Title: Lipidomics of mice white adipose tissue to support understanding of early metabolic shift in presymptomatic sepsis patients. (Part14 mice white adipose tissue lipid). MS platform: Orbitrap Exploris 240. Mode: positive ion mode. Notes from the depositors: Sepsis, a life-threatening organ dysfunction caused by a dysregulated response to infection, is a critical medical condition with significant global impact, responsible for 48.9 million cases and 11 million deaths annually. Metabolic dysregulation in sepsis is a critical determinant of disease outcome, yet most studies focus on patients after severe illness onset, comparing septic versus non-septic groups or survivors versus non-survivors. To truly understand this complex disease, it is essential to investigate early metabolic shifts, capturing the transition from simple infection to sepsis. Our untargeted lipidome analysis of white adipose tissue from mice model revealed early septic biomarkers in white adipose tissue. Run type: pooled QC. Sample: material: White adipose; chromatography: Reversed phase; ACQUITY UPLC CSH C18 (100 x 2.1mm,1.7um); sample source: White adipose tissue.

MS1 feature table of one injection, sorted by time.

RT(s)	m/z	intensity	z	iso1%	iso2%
379	670.155	8.7e5	-	-	-
379	504.108	8.1e5	-	-	-
379	612.162	7.8e5	-	-	-
379	597.224	5.9e5	-	-	-
379	723.143	7.2e6	1	59	54
379	729.230	3.7e6	-	-	-
379	637.184	8.7e5	-	-	-
379	728.140	6.8e5	-	-	-
380	579.106	6.6e6	1	55	30
380	563.074	6.5e6	1	54	49
380	728.231	4.6e6	-	-	-
380	475.004	2.3e6	1	38	32
380	727.234	2.0e6	-	-	-
380	790.574	1.4e6	-	-	-
380	763.182	1.0e6	-	-	-
380	716.229	8.5e5	1	71	51
380	556.175	7.4e5	-	-	-
380	769.281	7.4e5	-	-	-
380	791.121	6.4e5	-	-	-
381	802.163	2.5e6	-	-	-
381	655.195	2.0e6	1	58	33
381	709.168	1.7e6	-	-	-
381	769.140	1.3e6	1	61	54
381	732.121	6.9e5	-	-	-
381	878.163	9.8e5	1	76	-
381	727.141	8.2e5	-	-	-
381	890.576	6.3e5	-	-	-
382	729.123	2.8e6	1	61	56
382	803.160	2.5e6	1	55	-
382	929.249	6.3e5	-	-	-
382	698.499	5.9e6	1	40	-
382	864.228	5.6e6	1	75	62
382	968.260	5.1e6	1	95	84
382	801.161	3.4e6	-	-	-
382	941.229	2.8e6	1	90	41
382	857.130	1.3e6	1	63	80
382	926.252	1.3e6	1	64	-
382	622.504	1.0e6	1	34	-
382	868.225	9.8e5	1	48	-
382	896.260	7.9e5	-	-	-
382	917.150	5.9e5	1	82	-
383	754.562	5.9e6	1	53	-
383	940.228	2.9e6	-	-	-
383	628.192	2.1e6	1	59	45
383	841.153	1.7e6	1	76	77
383	554.176	1.6e6	-	-	-
383	954.241	1.3e6	1	75	77
383	877.160	9.5e5	-	-	-
383	726.532	7.4e5	1	67	-
383	919.151	6.6e5	-	-	-
383	804.551	5.9e5	1	69	-
384	986.216	4.4e6	1	96	85
384	768.554	2.8e6	1	51	-
384	1043.279	9.2e5	1	84	50
384	934.128	7.1e5	1	92	74
384	730.208	2.7e6	1	62	54
384	526.483	8.4e5	1	37	-
385	508.473	1.5e6	1	31	-
385	1014.248	9.5e5	1	88	-
385	820.279	7.7e5	1	58	-
385	450.431	7.5e5	-	-	-
385	678.567	6.2e5	-	-	-
386	648.254	1.4e6	1	48	37
386	714.507	1.2e6	1	45	-
386	910.219	1.2e6	1	83	-
386	1042.280	8.9e5	-	-	-
386	646.505	9.0e5	1	48	-
386	702.569	6.8e5	-	-	-
388	654.247	3.2e6	1	57	33
388	620.465	1.0e6	-	-	-
388	522.151	1.6e6	1	41	31
388	788.232	1.1e6	-	-	-
388	789.233	9.7e5	1	78	35
388	647.145	7.9e5	1	59	40
388	653.122	6.5e5	-	-	-
389	743.174	1.2e6	1	65	48
389	521.137	1.0e6	-	-	-
389	802.247	6.5e5	1	60	-
390	892.257	4.5e6	1	88	72
390	867.226	1.9e6	-	-	-
390	520.140	1.6e6	-	-	-
390	804.263	7.3e5	-	-	-
391	841.197	2.7e6	1	40	-
391	1062.214	7.2e5	-	-	-
392	710.168	3.3e6	1	38	23
392	670.240	3.3e6	1	57	43
392	895.258	1.9e6	1	48	-
392	583.103	7.9e5	-	-	-
393	593.158	3.7e6	1	45	-
393	740.559	3.6e6	1	36	-
393	550.520	2.2e6	-	-	-
393	567.070	1.3e6	-	-	-
393	639.164	7.2e5	-	-	-
393	522.487	7.2e5	-	-	-
393	227.449	6.5e5	-	-	-
393	477.430	6.3e5	-	-	-
394	494.457	5.5e6	1	37	-
394	475.004	5.5e6	1	47	23
394	655.195	5.1e6	1	59	48
394	703.150	3.1e6	-	-	-
394	727.141	2.1e6	1	45	-
394	770.141	2.0e6	1	58	29
394	832.584	1.9e6	1	53	-
394	523.098	1.5e6	1	51	35
394	388.394	1.4e6	-	-	-
394	764.522	1.2e6	1	52	-
394	704.108	1.0e6	-	-	-
394	791.121	9.4e5	-	-	-
394	239.095	8.5e5	-	-	-
394	400.985	8.4e5	-	-	-
394	746.220	8.0e5	-	-	-
394	855.202	7.2e5	-	-	-
394	798.156	6.4e5	-	-	-
394	1047.183	6.3e5	-	-	-
394	709.168	7.2e6	-	-	-
394	612.164	3.2e6	1	52	37
394	704.147	2.6e6	-	-	-
394	727.235	2.0e6	-	-	-
394	684.202	2.0e6	-	-	-
394	418.995	8.9e5	-	-	-
394	464.131	6.6e5	-	-	-
394	749.257	6.5e5	-	-	-
395	203.086	2.5e6	-	-	-
395	551.523	8.5e5	-	-	-
395	489.056	7.1e5	-	-	-
395	795.573	7.0e5	-	-	-
395	729.230	7.5e6	-	-	-
395	758.276	5.2e6	1	66	55
395	726.141	3.5e6	-	-	-
395	769.140	2.6e6	-	-	-
395	566.074	2.2e6	-	-	-
395	716.229	2.1e6	1	56	53
395	582.105	1.6e6	-	-	-
395	705.293	1.1e6	-	-	-
395	1048.182	7.9e5	-	-	-
395	618.153	7.1e5	-	-	-
397	763.182	6.9e5	-	-	-
399	917.198	1.6e6	1	59	-
399	630.193	1.3e6	-	-	-
399	659.491	8.0e5	2	62	-
399	238.099	6.9e5	-	-	-
399	778.533	6.0e5	1	48	-
399	759.592	4.6e6	1	50	16
399	570.548	2.2e6	1	49	-
399	882.602	6.2e5	1	51	-
400	742.563	1.4e6	1	49	-
400	794.570	1.2e6	-	-	-
400	1029.230	5.8e5	-	-	-
401	369.352	4.2e6	-	-	-
401	688.527	1.8e6	1	45	-
401	776.559	1.8e6	1	48	-
401	764.560	1.7e6	1	55	-
401	972.164	1.1e6	1	93	93
401	892.302	1.1e6	-	-	-
401	706.538	1.1e6	1	49	-
401	746.512	4.7e6	1	50	18
401	894.301	8.2e5	1	66	37
402	690.543	7.3e6	1	42	11
402	736.585	9.1e5	1	48	-
402	730.538	7.6e5	1	51	-
403	986.216	2.9e6	1	84	87
403	370.355	1.3e6	-	-	-
403	893.303	9.0e5	-	-	-
403	722.512	6.4e5	-	-	-
403	1000.268	6.2e6	1	89	82
403	766.574	4.1e6	1	49	11
403	371.264	7.5e5	2	49	-
403	882.283	6.6e5	1	46	-
404	716.558	1.5e6	-	-	-
404	1056.331	7.1e5	1	105	96
404	904.591	7.0e5	1	65	-
404	494.457	6.8e5	1	36	-
405	879.162	5.8e5	1	40	-
405	1064.213	6.7e5	-	-	-
405	1028.299	6.2e5	1	97	94
405	878.575	5.9e5	1	46	-
405	718.478	5.8e5	1	42	-
406	725.557	2.5e6	1	45	13
406	750.565	9.8e5	1	48	-
406	715.546	1.4e6	-	-	-
406	877.161	7.0e5	1	87	-
407	892.256	2.8e6	1	71	72
407	801.162	2.5e6	1	74	63
407	629.195	1.3e6	-	-	-
407	928.592	9.9e5	1	59	-
407	580.192	9.5e5	1	55	29
408	520.225	3.8e6	1	44	28
408	893.192	1.6e6	1	89	73
408	841.154	1.0e6	1	68	69
408	804.162	8.5e5	1	55	15
408	878.243	1.5e6	1	75	67
408	895.261	1.0e6	1	57	-
408	857.129	9.0e5	-	-	-
408	859.128	8.2e5	1	46	28
408	858.129	8.1e5	-	-	-
408	717.562	7.8e5	1	27	-
409	864.230	4.1e6	1	80	68
409	594.473	9.7e5	-	-	-
410	638.536	8.6e5	1	48	-
411	740.522	2.1e6	1	55	18
411	828.552	1.4e6	1	53	18
412	714.543	3.1e6	-	-	-
412	933.126	1.8e6	1	77	89
412	917.150	1.3e6	1	87	91
413	968.259	5.9e6	1	87	79
413	954.244	3.0e6	1	88	75
414	940.228	8.1e6	1	85	77
414	910.218	5.8e6	1	86	-
414	770.569	8.4e5	1	44	22
414	894.301	6.9e5	-	-	-
415	812.323	2.8e6	1	71	50
416	706.539	8.1e6	1	43	10
416	1164.137	2.6e6	1	114	-
416	1222.199	1.1e6	1	68	43
416	864.270	6.3e5	1	68	-
417	1220.200	8.6e5	1	105	-
417	1194.167	6.7e5	1	52	38
417	951.179	5.8e5	1	95	79
419	760.201	6.7e6	1	67	52
420	788.233	9.9e5	1	71	-
421	1000.269	3.2e6	1	95	89
421	938.254	8.5e5	1	94	-
422	986.216	6.4e6	1	92	81
422	1042.278	1.9e6	1	103	98
422	1075.288	1.8e6	1	87	60
422	722.512	1.3e6	-	-	-
422	966.280	1.0e6	1	84	-
422	875.181	8.8e5	1	84	75
422	832.585	7.3e6	1	54	-
422	1074.287	1.6e6	-	-	-
422	1016.247	1.2e6	1	47	27
423	738.647	6.1e6	1	48	12
423	1014.247	1.1e6	1	99	-
424	620.489	1.3e6	1	39	-
424	834.592	1.2e6	1	27	-
424	580.192	8.6e5	1	43	26
425	744.553	2.9e6	1	48	15
425	592.494	8.7e5	1	45	-
425	820.279	6.7e5	-	-	-
425	686.219	7.5e6	1	63	47
425	702.543	7.5e5	-	-	-
427	804.267	7.1e5	-	-	-
427	896.165	6.1e5	1	90	107
427	820.169	7.9e5	1	83	60
428	836.544	4.5e6	1	55	-
428	818.280	1.2e6	-	-	-
428	970.186	6.6e5	1	79	99
429	1060.233	1.1e6	1	103	96
429	729.590	1.0e6	1	48	-
430	646.478	6.2e5	-	-	-
431	768.186	1.0e6	-	-	-
431	299.062	2.7e6	1	24	-
431	758.277	2.0e6	1	64	54
431	268.978	1.2e6	-	-	-
431	731.241	9.6e5	-	-	-
431	790.301	9.6e5	-	-	-
431	770.277	9.5e5	-	-	-
431	751.213	8.8e5	-	-	-
432	429.089	5.7e6	1	47	24
432	745.191	5.3e6	-	-	-
432	746.189	4.3e6	1	52	-
432	765.192	3.9e6	1	62	55
432	355.070	3.9e6	-	-	-
432	359.029	3.8e6	1	28	20
432	785.284	2.0e6	-	-	-
432	356.070	1.7e6	-	-	-
432	652.147	1.5e6	1	53	-
432	729.237	1.2e6	-	-	-
432	357.067	1.2e6	-	-	-
432	750.216	1.1e6	-	-	-
432	749.216	1.1e6	-	-	-
432	341.018	8.8e5	-	-	-
432	528.499	8.6e5	-	-	-
432	752.562	7.6e5	-	-	-
433	445.120	3.2e6	1	36	23
433	203.086	2.6e6	-	-	-
433	651.146	1.7e6	-	-	-
433	225.043	1.3e6	-	-	-
433	892.261	1.3e6	-	-	-
433	519.138	1.2e6	-	-	-
433	684.204	1.2e6	-	-	-
433	723.516	6.2e5	-	-	-
433	734.515	1.3e6	1	62	-
433	285.010	1.3e6	-	-	-
433	596.223	9.5e5	-	-	-
434	754.534	2.9e6	1	42	-
434	771.275	1.9e6	-	-	-
434	816.509	1.0e6	-	-	-
434	821.275	8.4e5	-	-	-
434	281.051	8.2e5	-	-	-
435	836.199	4.6e6	1	66	58
435	670.241	2.0e6	-	-	-
435	816.264	2.0e6	1	75	-
435	968.261	1.7e6	1	77	86
435	864.232	1.1e6	1	65	-
435	893.260	8.7e5	-	-	-
435	756.551	6.2e5	-	-	-
435	896.167	6.0e5	-	-	-
437	819.279	1.2e6	-	-	-
437	940.231	8.2e5	-	-	-
437	906.315	3.0e6	1	77	75
437	910.219	2.9e6	1	72	83
437	892.302	1.0e6	-	-	-
437	967.284	5.8e5	-	-	-
438	815.211	7.9e5	-	-	-
438	881.285	6.6e5	1	64	-
438	942.227	6.1e5	1	63	-
439	817.215	6.9e5	-	-	-
439	904.591	7.6e6	1	52	16
439	887.564	1.5e6	1	53	19
439	627.536	1.0e6	1	51	-
439	894.301	8.9e5	1	51	-
439	816.214	7.1e5	-	-	-
440	1074.289	1.4e6	1	104	89
440	893.303	9.0e5	-	-	-
440	909.545	7.4e5	1	59	-
441	1000.268	3.2e6	1	91	90
441	770.567	1.2e6	-	-	-
442	635.465	8.8e5	1	43	21
442	651.438	8.7e5	1	40	-
443	862.288	5.5e6	1	83	62
443	630.510	1.8e6	1	39	-
443	804.266	9.4e5	-	-	-
443	804.551	7.3e6	1	52	21
443	820.525	1.9e6	1	48	20
444	866.524	6.9e5	1	51	-
444	672.497	2.1e6	1	45	-
444	762.529	6.8e5	1	43	-
446	650.536	7.9e5	1	43	-
446	780.551	1.9e6	-	-	-
448	722.513	1.5e6	1	49	21
448	748.528	1.2e6	1	47	-
448	984.237	6.3e5	-	-	-
448	554.478	1.0e6	-	-	-
448	1064.218	7.7e5	-	-	-
448	582.473	7.1e5	1	48	-
448	559.433	5.9e5	1	45	-
450	224.128	1.0e6	-	-	-
451	819.265	6.1e6	-	-	-
452	816.218	8.5e5	-	-	-
452	761.274	8.0e5	-	-	-
452	727.143	6.6e5	-	-	-
452	728.143	5.9e5	-	-	-
452	878.160	1.3e6	1	52	-
452	792.233	7.5e5	-	-	-
452	815.214	6.9e5	-	-	-
453	879.242	3.1e6	-	-	-
453	788.233	2.9e6	1	68	51
453	761.129	8.7e5	-	-	-
453	729.124	6.5e5	-	-	-
454	202.078	7.0e6	1	11	-
454	820.264	3.1e6	1	47	-
454	912.199	2.2e6	-	-	-
454	203.086	1.7e6	-	-	-
454	355.070	1.1e6	-	-	-
454	609.593	6.1e5	-	-	-
454	790.537	5.6e6	1	63	20
454	705.591	5.1e6	1	43	13
454	878.242	3.3e6	-	-	-
454	898.276	3.2e6	1	54	22
454	864.230	2.9e6	1	73	87
454	893.256	2.1e6	-	-	-
454	892.256	1.9e6	-	-	-
454	801.160	1.8e6	1	73	69
454	822.177	1.7e6	1	43	-
454	834.219	1.6e6	1	83	-
454	1063.224	1.0e6	-	-	-
454	974.165	9.2e5	-	-	-
454	830.567	6.9e5	-	-	-
454	972.170	6.9e5	1	95	-
454	360.362	6.2e5	-	-	-
455	913.199	2.4e6	1	75	43
455	877.157	2.1e6	-	-	-
455	518.493	1.6e6	-	-	-
455	1060.236	1.6e6	-	-	-
455	868.242	1.2e6	1	56	37
455	704.558	1.1e6	-	-	-
455	842.154	8.5e5	-	-	-
455	857.127	7.4e5	1	83	81
455	766.562	7.1e5	-	-	-
456	1065.217	6.0e5	-	-	-
456	841.152	9.1e5	-	-	-
456	820.585	7.9e5	1	53	-
457	536.504	1.9e6	1	40	-
457	1061.236	1.3e6	-	-	-
457	1062.227	1.5e6	-	-	-
457	698.513	7.6e5	-	-	-
458	812.544	3.2e6	1	57	22
458	986.218	2.0e6	-	-	-
459	802.247	3.4e6	1	78	-
459	988.216	1.7e6	1	50	31
459	766.574	1.0e6	1	69	-
459	580.107	6.3e5	-	-	-
459	758.660	1.6e6	1	50	-
459	758.499	1.5e6	1	56	-
459	762.581	1.2e6	-	-	-
460	783.186	5.0e6	1	50	-
460	862.287	2.8e6	1	83	65
460	987.219	1.6e6	-	-	-
460	796.525	1.6e6	-	-	-
